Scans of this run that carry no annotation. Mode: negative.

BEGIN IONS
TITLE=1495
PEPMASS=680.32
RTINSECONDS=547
126.91 100
479.27 2
END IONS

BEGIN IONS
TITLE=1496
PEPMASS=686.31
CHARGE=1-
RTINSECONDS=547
126.91 100
172.91 6
182.88 5
265.00 4
281.24 4
312.29 19
313.30 5
314.30 5
476.27 8
641.58 7
END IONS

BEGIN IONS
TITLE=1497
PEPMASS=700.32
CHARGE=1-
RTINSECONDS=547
126.91 69
305.00 12
312.29 100
313.30 21
456.27 9
476.27 13
496.28 15
516.29 16
641.57 33
642.58 10
END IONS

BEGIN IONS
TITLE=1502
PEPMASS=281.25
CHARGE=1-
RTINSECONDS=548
263.24 1
281.25 100
END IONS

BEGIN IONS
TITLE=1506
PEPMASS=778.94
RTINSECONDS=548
126.91 100
172.91 2
END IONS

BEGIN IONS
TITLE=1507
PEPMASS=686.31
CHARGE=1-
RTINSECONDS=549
126.90 100
281.25 4
312.29 8
313.29 5
476.27 5
641.57 17
642.57 6
END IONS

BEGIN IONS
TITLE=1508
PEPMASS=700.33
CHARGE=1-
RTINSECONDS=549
126.91 63
312.29 100
313.29 20
476.27 18
496.28 12
516.29 26
641.57 53
642.58 11
655.42 27
656.42 14
END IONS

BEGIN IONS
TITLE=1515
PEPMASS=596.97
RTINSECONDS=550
126.90 100
267.23 15
531.37 15
533.35 27
534.36 23
END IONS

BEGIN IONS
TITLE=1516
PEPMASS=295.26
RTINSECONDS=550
238.92 18
295.26 100
END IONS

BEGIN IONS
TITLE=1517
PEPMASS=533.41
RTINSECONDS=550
126.91 52
127.00 8
213.19 5
473.35 5
473.38 100
474.39 45
475.38 6
533.35 10
END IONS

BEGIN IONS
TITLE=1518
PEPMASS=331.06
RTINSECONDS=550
126.90 53
311.28 21
312.28 31
329.29 100
331.06 50
331.27 28
331.28 80
END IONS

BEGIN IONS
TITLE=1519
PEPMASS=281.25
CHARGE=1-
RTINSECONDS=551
281.25 100
END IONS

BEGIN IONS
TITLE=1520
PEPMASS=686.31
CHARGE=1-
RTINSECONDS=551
126.90 100
232.11 5
312.29 15
476.27 10
641.57 13
642.57 10
END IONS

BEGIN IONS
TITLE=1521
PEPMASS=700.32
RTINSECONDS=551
126.91 89
305.00 15
312.29 100
313.30 21
456.27 14
476.27 24
516.29 20
641.57 70
642.57 18
655.42 27
END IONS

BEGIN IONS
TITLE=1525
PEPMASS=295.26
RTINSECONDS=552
295.26 100
END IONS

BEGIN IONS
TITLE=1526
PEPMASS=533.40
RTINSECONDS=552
126.90 44
469.33 5
473.32 5
473.39 100
474.39 28
475.39 9
END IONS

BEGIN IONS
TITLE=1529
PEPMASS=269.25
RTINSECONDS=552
269.25 100
END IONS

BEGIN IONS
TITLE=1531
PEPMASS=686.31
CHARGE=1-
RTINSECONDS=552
126.90 100
172.91 5
312.29 30
603.11 5
641.57 12
642.59 5
684.63 5
END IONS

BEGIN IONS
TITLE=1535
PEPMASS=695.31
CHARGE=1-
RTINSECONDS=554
126.91 25
152.07 4
654.29 4
695.31 100
END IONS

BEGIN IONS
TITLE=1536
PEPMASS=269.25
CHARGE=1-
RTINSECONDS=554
269.25 100
END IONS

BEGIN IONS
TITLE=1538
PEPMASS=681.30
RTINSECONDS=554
126.90 100
312.29 3
478.29 3
679.42 3
681.30 27
END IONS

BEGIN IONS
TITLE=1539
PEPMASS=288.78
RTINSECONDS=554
126.90 100
END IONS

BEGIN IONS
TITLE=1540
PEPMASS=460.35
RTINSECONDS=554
443.35 100
END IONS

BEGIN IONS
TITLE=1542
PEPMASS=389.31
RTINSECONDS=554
329.29 100
END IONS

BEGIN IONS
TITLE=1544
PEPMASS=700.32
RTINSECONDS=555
126.91 43
312.29 100
313.30 14
369.30 6
476.28 19
477.28 8
496.28 9
516.29 17
641.57 39
642.58 18
END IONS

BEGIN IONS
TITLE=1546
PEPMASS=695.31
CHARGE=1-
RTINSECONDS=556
126.91 13
200.26 2
211.10 1
230.82 2
287.11 2
695.31 100
END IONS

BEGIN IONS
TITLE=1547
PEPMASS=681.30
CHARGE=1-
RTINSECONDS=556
126.91 100
676.84 4
681.30 47
END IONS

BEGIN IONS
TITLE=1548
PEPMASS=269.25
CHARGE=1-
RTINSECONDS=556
269.25 100
END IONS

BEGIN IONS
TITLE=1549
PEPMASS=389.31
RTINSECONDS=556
329.28 100
END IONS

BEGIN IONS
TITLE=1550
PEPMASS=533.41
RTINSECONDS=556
126.90 31
473.38 100
474.39 21
475.37 7
533.35 9
END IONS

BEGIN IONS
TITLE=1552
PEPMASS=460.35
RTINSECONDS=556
443.35 100
END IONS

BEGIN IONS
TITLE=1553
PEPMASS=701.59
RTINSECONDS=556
126.90 45
264.99 17
305.00 13
312.29 100
313.30 24
476.27 21
516.29 17
641.57 61
642.57 37
643.57 14
END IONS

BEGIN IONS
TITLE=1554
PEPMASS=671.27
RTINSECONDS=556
126.90 100
282.28 29
284.26 42
349.27 20
671.27 53
END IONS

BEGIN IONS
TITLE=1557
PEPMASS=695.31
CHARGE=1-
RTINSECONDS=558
126.91 25
695.18 2
695.31 100
695.35 5
END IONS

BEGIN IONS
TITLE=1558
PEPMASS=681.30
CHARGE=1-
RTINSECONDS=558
120.97 4
126.90 100
312.29 8
681.30 30
END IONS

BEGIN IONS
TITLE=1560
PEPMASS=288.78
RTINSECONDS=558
220.09 100
END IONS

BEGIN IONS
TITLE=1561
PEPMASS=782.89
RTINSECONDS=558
126.91 100
288.78 4
END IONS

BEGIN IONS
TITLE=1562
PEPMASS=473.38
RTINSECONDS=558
219.09 32
473.39 100
END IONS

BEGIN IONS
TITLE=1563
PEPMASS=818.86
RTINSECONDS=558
126.91 100
196.84 3
288.78 3
END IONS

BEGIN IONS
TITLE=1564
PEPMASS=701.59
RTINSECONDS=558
126.90 41
305.00 16
312.29 87
313.29 17
456.27 13
496.28 12
516.29 13
641.57 100
642.58 46
643.57 12
END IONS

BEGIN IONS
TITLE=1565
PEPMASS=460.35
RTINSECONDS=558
126.90 100
END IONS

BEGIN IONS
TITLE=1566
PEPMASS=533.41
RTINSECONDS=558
125.02 4
126.91 11
219.08 4
473.39 100
474.38 28
475.38 7
533.35 4
END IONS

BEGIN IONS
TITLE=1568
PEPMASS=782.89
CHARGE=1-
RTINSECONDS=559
126.91 100
288.78 3
END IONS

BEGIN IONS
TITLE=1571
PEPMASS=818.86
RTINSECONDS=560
126.91 100
196.84 3
288.78 3
END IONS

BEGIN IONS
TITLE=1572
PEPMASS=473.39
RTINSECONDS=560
473.28 27
473.39 100
END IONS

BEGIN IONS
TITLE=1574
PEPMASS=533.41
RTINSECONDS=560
126.90 21
219.08 4
473.34 3
473.39 100
474.39 25
533.35 3
END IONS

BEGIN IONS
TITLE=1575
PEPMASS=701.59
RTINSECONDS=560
126.90 65
305.00 10
312.29 86
313.30 20
314.30 10
496.28 19
497.29 13
641.57 100
642.58 35
643.57 16
END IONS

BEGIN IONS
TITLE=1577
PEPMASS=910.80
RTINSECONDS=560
126.90 100
269.25 6
270.25 2
288.78 8
END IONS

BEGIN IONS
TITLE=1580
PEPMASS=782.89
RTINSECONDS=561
126.91 100
288.78 3
END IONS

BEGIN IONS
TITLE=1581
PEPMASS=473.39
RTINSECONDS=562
473.39 100
END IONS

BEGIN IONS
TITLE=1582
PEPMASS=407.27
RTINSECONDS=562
389.26 100
390.25 26
407.27 37
END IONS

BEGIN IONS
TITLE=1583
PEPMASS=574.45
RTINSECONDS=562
126.90 100
172.91 17
243.20 12
269.24 12
574.45 78
END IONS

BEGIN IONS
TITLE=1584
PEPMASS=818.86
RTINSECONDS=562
126.90 100
288.78 5
END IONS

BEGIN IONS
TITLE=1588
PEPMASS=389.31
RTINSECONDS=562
329.29 73
330.29 100
END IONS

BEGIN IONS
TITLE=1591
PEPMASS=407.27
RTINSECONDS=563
389.26 100
390.26 43
407.26 30
END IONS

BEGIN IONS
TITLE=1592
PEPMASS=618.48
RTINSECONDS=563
126.90 100
363.18 60
365.19 27
531.38 29
532.38 31
601.46 69
602.45 60
618.44 28
618.47 65
618.48 59
END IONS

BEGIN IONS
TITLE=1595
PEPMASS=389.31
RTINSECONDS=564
329.29 100
END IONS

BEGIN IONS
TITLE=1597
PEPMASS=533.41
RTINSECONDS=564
126.91 21
134.06 3
213.19 10
227.20 4
319.19 4
473.39 100
474.39 33
475.39 9
533.35 6
533.39 9
END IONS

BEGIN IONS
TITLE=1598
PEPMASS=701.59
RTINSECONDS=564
126.91 50
264.99 9
312.29 63
313.30 19
476.28 17
496.28 6
516.29 14
641.57 100
642.58 60
643.58 15
END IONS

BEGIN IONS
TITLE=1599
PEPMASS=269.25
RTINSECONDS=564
269.25 100
END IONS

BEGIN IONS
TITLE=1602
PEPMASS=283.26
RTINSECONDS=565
146.91 18
283.26 100
END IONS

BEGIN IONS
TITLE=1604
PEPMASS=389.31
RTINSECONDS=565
329.29 100
END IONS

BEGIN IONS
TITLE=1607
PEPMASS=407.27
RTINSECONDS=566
389.26 100
390.26 49
391.24 12
407.27 43
END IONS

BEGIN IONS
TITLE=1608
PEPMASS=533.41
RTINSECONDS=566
126.90 23
192.07 4
296.11 2
473.39 100
474.39 32
475.38 7
475.71 2
533.36 6
533.39 5
END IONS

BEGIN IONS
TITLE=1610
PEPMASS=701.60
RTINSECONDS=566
126.90 27
312.29 47
313.30 13
476.28 9
496.29 7
513.86 6
641.57 100
642.58 60
643.56 8
655.42 6
END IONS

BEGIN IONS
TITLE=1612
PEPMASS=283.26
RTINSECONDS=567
282.25 17
282.28 10
283.26 100
END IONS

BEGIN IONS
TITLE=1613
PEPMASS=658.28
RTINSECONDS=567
126.91 100
374.19 6
656.43 8
END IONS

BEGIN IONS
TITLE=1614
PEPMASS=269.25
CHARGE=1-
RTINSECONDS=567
269.25 100
END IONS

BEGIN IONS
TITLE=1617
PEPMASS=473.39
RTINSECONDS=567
473.38 100
END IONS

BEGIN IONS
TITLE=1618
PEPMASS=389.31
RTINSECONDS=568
126.90 100
END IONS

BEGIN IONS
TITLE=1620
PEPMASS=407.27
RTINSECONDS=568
389.26 100
390.25 17
407.27 31
END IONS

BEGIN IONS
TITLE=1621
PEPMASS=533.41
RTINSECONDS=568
126.91 13
473.39 100
474.39 37
475.39 9
531.47 4
533.35 5
END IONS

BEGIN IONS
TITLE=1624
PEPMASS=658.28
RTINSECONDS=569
126.90 100
196.85 6
656.41 5
END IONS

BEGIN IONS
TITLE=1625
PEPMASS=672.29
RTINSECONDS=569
126.90 100
172.91 7
282.28 15
283.29 6
284.26 25
448.25 7
449.25 6
488.26 12
END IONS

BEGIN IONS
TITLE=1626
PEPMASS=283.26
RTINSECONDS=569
282.25 13
283.27 100
END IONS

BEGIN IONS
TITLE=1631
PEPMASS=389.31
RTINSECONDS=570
329.28 100
END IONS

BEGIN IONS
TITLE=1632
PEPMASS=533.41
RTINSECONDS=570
116.93 2
126.90 24
192.07 4
473.38 100
474.39 33
475.39 9
533.36 4
533.42 4
END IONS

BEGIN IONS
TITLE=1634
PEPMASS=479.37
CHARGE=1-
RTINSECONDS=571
126.90 100
END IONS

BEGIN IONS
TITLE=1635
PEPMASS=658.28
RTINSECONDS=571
126.91 100
284.26 7
END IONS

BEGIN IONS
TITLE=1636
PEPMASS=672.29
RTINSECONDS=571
126.91 100
151.01 5
282.28 17
284.26 20
285.26 8
448.24 13
488.26 6
593.31 7
END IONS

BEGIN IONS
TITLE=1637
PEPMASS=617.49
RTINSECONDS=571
126.91 66
284.27 20
363.18 67
364.19 19
531.37 100
532.37 28
601.45 45
602.45 27
603.45 20
617.48 37
END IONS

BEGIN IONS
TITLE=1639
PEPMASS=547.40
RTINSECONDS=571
126.90 32
213.19 100
216.83 21
218.83 17
227.20 89
333.21 24
547.40 64
END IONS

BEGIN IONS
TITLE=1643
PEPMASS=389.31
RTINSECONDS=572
329.29 100
END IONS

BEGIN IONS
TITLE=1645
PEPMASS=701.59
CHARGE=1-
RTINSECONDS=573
126.91 25
216.99 2
312.29 27
313.29 5
456.27 4
497.29 3
516.29 3
641.57 100
642.58 40
643.58 11
END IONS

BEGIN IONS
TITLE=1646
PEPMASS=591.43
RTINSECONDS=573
126.91 75
161.10 20
257.21 38
281.20 13
349.20 42
533.36 63
535.35 11
591.43 100
END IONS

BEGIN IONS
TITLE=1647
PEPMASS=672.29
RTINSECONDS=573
126.91 100
172.91 7
282.28 23
283.28 7
284.26 25
285.26 5
304.99 6
448.24 6
468.25 11
488.26 10
END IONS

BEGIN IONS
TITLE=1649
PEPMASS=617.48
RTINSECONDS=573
126.90 21
126.91 21
363.19 64
364.19 64
531.38 100
532.38 22
601.45 66
602.41 19
602.45 36
617.49 22
END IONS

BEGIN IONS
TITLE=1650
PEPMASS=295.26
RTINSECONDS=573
230.83 15
295.26 100
END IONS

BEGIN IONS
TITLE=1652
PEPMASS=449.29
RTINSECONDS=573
363.18 100
363.44 16
364.18 30
405.28 22
433.26 75
434.26 34
435.27 21
END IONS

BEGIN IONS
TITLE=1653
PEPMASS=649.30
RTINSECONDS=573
126.90 100
END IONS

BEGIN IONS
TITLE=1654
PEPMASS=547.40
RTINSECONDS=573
213.19 91
216.83 62
227.20 100
228.21 46
333.21 72
487.39 32
547.40 98
END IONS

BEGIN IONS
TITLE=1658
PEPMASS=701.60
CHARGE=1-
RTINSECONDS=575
126.91 16
264.99 4
312.29 16
313.29 9
476.28 8
516.29 5
641.57 100
641.63 4
642.58 59
643.57 11
END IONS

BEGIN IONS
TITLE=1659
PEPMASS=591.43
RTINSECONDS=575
126.91 36
161.10 16
241.22 16
349.21 23
533.35 33
591.43 100
END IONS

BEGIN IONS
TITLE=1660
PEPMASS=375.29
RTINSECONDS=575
126.91 100
END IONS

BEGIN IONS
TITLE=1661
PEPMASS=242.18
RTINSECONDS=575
225.15 100
242.17 57
242.18 62
END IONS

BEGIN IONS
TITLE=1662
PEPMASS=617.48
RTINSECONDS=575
126.90 57
237.43 17
363.19 100
531.37 77
533.37 22
601.45 80
602.45 86
END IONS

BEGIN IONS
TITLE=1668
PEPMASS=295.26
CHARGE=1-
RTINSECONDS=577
238.91 5
295.27 100
END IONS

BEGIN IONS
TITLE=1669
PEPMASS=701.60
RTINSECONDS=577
126.90 18
312.29 40
313.30 12
426.27 4
436.24 4
476.27 7
641.57 100
642.57 49
643.58 12
701.54 5
END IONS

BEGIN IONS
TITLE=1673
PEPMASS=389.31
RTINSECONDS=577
329.29 100
END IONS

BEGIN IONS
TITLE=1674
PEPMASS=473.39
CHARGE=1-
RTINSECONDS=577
126.91 12
473.39 100
END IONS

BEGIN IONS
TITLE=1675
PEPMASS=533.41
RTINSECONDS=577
126.91 16
447.75 3
457.35 5
473.38 100
474.39 60
475.38 16
533.35 8
END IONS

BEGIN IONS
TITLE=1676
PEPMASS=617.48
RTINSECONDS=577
126.91 26
363.19 100
364.18 14
531.37 70
532.38 27
533.40 18
601.45 55
602.45 31
603.45 15
617.49 39
END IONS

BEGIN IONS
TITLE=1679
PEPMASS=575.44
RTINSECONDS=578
126.90 31
227.20 35
228.21 11
239.20 12
241.22 25
321.17 9
333.21 55
334.21 16
492.47 8
575.43 100
END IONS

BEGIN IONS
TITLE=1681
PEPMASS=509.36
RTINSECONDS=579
363.18 76
509.26 100
END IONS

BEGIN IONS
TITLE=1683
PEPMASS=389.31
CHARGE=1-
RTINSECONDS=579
329.29 100
END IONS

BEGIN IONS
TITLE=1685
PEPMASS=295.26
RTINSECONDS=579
238.91 4
295.26 100
END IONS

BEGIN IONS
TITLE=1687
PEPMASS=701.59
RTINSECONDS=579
126.90 13
264.99 5
312.29 51
313.29 9
476.28 6
477.28 5
516.29 4
641.57 100
642.58 51
643.58 14
END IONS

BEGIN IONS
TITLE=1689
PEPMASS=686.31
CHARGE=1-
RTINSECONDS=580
126.90 85
181.09 9
312.29 45
456.27 11
496.27 21
500.88 12
641.57 100
642.58 40
END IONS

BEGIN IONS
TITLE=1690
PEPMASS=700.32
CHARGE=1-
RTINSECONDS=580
126.90 10
312.29 66
313.29 12
313.29 12
476.28 10
496.28 9
516.28 7
540.26 6
641.57 100
642.58 25
END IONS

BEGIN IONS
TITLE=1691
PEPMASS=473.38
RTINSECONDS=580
387.27 14
473.28 31
473.39 100
END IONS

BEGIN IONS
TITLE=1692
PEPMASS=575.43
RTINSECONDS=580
126.91 48
227.20 36
239.20 39
241.22 49
242.22 21
333.21 99
334.21 26
367.16 29
510.26 18
575.44 100
END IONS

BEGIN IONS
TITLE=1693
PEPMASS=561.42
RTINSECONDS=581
126.90 14
227.20 78
241.22 44
242.22 10
333.21 18
561.42 100
END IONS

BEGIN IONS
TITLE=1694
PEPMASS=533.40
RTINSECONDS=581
126.90 11
457.35 2
473.39 100
474.39 41
475.39 6
475.42 4
533.35 6
END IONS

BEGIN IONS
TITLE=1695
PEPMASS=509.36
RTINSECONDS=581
126.91 100
509.26 88
END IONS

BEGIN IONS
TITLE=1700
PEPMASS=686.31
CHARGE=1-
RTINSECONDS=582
126.91 68
134.90 32
312.29 76
313.30 22
476.27 13
496.28 15
516.28 15
560.28 15
641.57 100
642.58 57
END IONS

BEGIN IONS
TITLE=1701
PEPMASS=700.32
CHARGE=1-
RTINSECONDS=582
126.90 18
305.00 6
312.29 100
313.30 17
456.27 8
476.28 13
496.28 14
516.29 9
641.57 92
642.58 25
END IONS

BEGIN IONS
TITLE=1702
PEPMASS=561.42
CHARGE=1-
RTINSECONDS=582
126.91 16
142.07 8
227.20 100
228.21 11
241.22 85
242.22 14
255.23 10
333.21 7
501.42 15
561.42 97
END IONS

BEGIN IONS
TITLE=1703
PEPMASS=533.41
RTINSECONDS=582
126.91 8
312.80 2
473.39 100
473.42 3
474.39 41
475.39 6
533.36 5
END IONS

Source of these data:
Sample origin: Asparagopsis taxiformis
Acquired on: Bruker timsTOF
Run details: time: Fall; sampling year: 2022; material: gametophyte thalli; temp: 26; site: Shikmona
Project: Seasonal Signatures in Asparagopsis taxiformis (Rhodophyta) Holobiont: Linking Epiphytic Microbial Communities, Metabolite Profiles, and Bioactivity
